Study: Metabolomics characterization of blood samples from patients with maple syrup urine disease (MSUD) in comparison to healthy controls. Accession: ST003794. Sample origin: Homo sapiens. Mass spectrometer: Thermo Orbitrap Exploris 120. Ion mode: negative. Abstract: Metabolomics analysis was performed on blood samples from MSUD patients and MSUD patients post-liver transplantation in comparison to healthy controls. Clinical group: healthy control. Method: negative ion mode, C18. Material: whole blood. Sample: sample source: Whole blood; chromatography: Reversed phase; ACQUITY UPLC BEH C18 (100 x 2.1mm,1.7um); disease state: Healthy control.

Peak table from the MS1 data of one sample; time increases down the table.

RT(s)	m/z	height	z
159	421.3689	1.0e5	-
159	646.4093	1.0e5	-
159	635.0733	9.6e4	-
159	798.4929	9.0e4	-
159	135.8948	8.5e4	-
159	157.0871	7.2e4	-
159	165.0406	6.5e4	-
159	801.5116	6.4e4	-
159	370.2963	6.1e4	-
159	80.9168	8.1e5	-
159	846.5499	1.8e5	-
159	507.3715	1.0e5	-
159	547.4369	9.8e4	-
159	530.3253	9.7e4	-
159	668.3931	8.0e4	-
159	818.4837	8.9e4	-
159	678.6042	8.1e4	-
159	115.0401	7.5e4	-
159	703.4557	4.6e5	1
159	800.5088	1.3e5	-
159	596.5257	8.8e4	-
159	177.9682	7.4e4	-
159	66.1663	7.4e4	-
159	325.2750	6.5e4	-
159	561.4889	5.9e4	-
160	359.2955	3.0e5	1
160	441.3950	2.0e5	1
160	505.3324	1.4e5	-
160	659.4937	1.2e5	-
160	504.3907	9.0e4	-
160	566.3828	7.7e4	-
160	645.4502	7.1e4	-
160	295.2643	7.9e5	1
160	883.5167	1.3e5	-
160	355.2854	1.1e5	-
160	789.5092	1.1e5	-
160	752.5507	8.5e4	-
160	695.4193	6.0e4	-
160	112.9993	5.4e4	-
160	900.5946	2.1e5	-
160	816.5037	1.5e5	-
161	475.3431	1.3e5	-
161	822.5697	1.2e5	-
161	393.2853	8.3e4	-
161	542.3699	7.5e4	-
161	479.3743	3.4e5	1
161	409.3688	1.2e5	-
161	451.3794	1.1e5	-
161	622.4091	5.8e4	-
161	845.5069	6.7e5	1
161	346.1772	6.3e5	1
161	721.5008	3.1e5	-
161	844.5347	9.0e4	-
161	156.9447	6.8e4	-
161	577.3735	6.0e4	-
161	608.3571	5.8e4	-
161	805.5795	7.6e5	1
161	860.5268	3.6e5	-
161	861.5014	1.8e5	1
161	576.3672	8.5e4	-
161	562.3514	8.0e4	-
161	508.3499	7.7e4	-
161	863.5658	6.3e4	-
161	383.3167	5.6e4	-
162	90.9552	3.2e5	-
162	544.3410	2.0e5	1
162	882.5138	1.8e5	-
162	91.0667	1.3e5	-
162	133.0314	9.1e4	-
162	772.5303	8.4e4	1
162	490.3303	7.1e4	-
162	950.4698	5.8e4	-
162	758.4976	5.7e4	-
162	165.0408	1.4e5	-
162	408.2787	5.8e4	-
162	856.4974	4.7e5	-
162	590.3830	3.5e5	-
162	92.7260	3.3e5	-
162	491.3595	2.6e5	1
162	821.5664	2.1e5	-
162	861.5319	1.8e5	-
162	92.8375	1.4e5	-
162	546.3178	6.6e4	-
162	721.4814	6.3e4	-
162	523.4372	6.0e4	-
163	779.5802	2.2e5	1
163	313.0786	1.3e5	-
163	901.5982	1.1e5	-
163	729.4717	1.0e5	-
163	407.3009	6.3e4	-
163	884.5295	2.6e5	1
163	482.2546	7.7e4	-
163	130.0873	5.9e4	-
163	596.3934	5.8e4	-
163	393.2940	5.5e4	-
163	720.4976	6.4e5	-
163	775.5618	7.1e4	-
163	204.0854	6.3e4	-
164	768.4822	2.8e5	-
164	370.2785	2.7e5	1
